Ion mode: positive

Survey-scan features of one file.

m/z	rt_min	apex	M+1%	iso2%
173.081	16.19	9.1e0	-	-
588.558	16.19	3.5e1	-	-
567.575	16.19	2.5e1	-	-
573.511	16.19	1.9e1	-	-
105.962	16.19	1.3e1	-	-
636.644	16.20	4.3e1	-	-
170.101	16.20	1.3e1	-	-
452.405	16.20	8.1e0	-	-
660.638	16.21	4.2e1	-	-
649.647	16.21	2.5e1	-	-
596.609	16.22	4.1e1	-	-
675.673	16.22	2.1e1	-	-
686.673	16.22	1.9e1	-	-
668.640	16.22	1.7e1	-	-
509.478	16.22	1.3e1	-	-
498.517	16.23	1.8e1	-	-
504.459	16.23	8.1e0	-	-
624.651	16.24	3.2e1	-	-
553.547	16.24	2.1e1	-	-
653.716	16.24	1.4e1	-	-
722.721	16.24	1.1e1	-	-
100.100	16.24	8.1e0	-	-
536.525	16.24	4.2e1	-	-
540.541	16.24	3.8e1	-	-
549.520	16.24	2.3e1	-	-
468.442	16.24	1.0e1	-	-
524.518	16.25	4.0e1	-	-
577.550	16.25	2.7e1	-	-
688.678	16.25	2.5e1	-	-
546.500	16.25	2.2e1	-	-
561.509	16.25	2.1e1	-	-
535.494	16.25	1.7e1	-	-
679.699	16.25	1.3e1	-	-
143.961	16.26	3.3e1	-	-
565.552	16.26	2.8e1	-	-
100.017	16.26	1.4e1	-	-
591.578	16.27	2.3e1	-	-
482.479	16.27	1.9e1	-	-
600.555	16.27	1.8e1	-	-
700.689	16.27	1.8e1	-	-
478.431	16.27	1.2e1	-	-
493.454	16.27	1.0e1	-	-
563.542	16.28	2.9e1	-	-
642.603	16.28	2.7e1	-	-
102.091	16.28	1.9e1	-	-
668.707	16.28	1.6e1	-	-
157.091	16.28	1.3e1	-	-
149.940	16.28	9.1e0	-	-
472.479	16.28	8.8e0	-	-
512.522	16.29	3.5e1	-	-
616.587	16.29	2.9e1	-	-
574.532	16.29	2.7e1	-	-
542.560	16.29	2.1e1	-	-
406.333	16.29	2.0e1	-	-
391.290	16.29	1.3e1	-	-
568.587	16.29	4.3e1	-	-
508.491	16.29	2.8e1	-	-
670.627	16.29	1.8e1	-	-
738.711	16.29	1.6e1	-	-
140.968	16.29	1.2e1	-	-
102.129	16.30	3.1e1	-	-
494.477	16.30	1.9e1	-	-
482.469	16.30	1.5e1	-	-
643.606	16.30	1.5e1	-	-
149.032	16.30	1.1e1	-	-
185.991	16.30	6.1e0	-	-
146.988	16.31	4.3e1	-	-
540.551	16.31	4.2e1	-	-
927.236	16.31	2.0e1	-	-
103.960	16.32	3.3e1	-	-
521.490	16.32	1.7e1	-	-
145.963	16.32	1.7e1	-	-
495.477	16.32	1.3e1	-	-
243.889	16.33	2.8e1	-	-
704.692	16.33	2.4e1	-	-
715.197	16.33	1.9e1	-	-
639.658	16.33	1.8e1	-	-
612.637	16.33	1.7e1	-	-
490.436	16.33	1.3e1	-	-
544.502	16.33	1.2e1	-	-
538.533	16.34	3.9e1	-	-
139.989	16.34	3.9e1	-	-
630.598	16.34	3.8e1	-	-
548.525	16.34	3.7e1	-	-
621.614	16.34	3.4e1	-	-
141.001	16.34	2.4e1	-	-
136.023	16.34	1.9e1	-	-
715.685	16.34	1.3e1	-	-
113.964	16.34	1.2e1	-	-
407.350	16.34	9.1e0	-	-
115.970	16.34	6.1e0	-	-
428.413	16.34	5.1e0	-	-
524.525	16.35	4.1e1	-	-
569.594	16.35	2.2e1	-	-
560.520	16.35	2.0e1	-	-
557.487	16.35	9.1e0	-	-
636.637	16.35	4.8e1	-	-
609.620	16.35	2.3e1	-	-
513.519	16.35	1.3e1	-	-
182.192	16.36	2.4e1	-	-
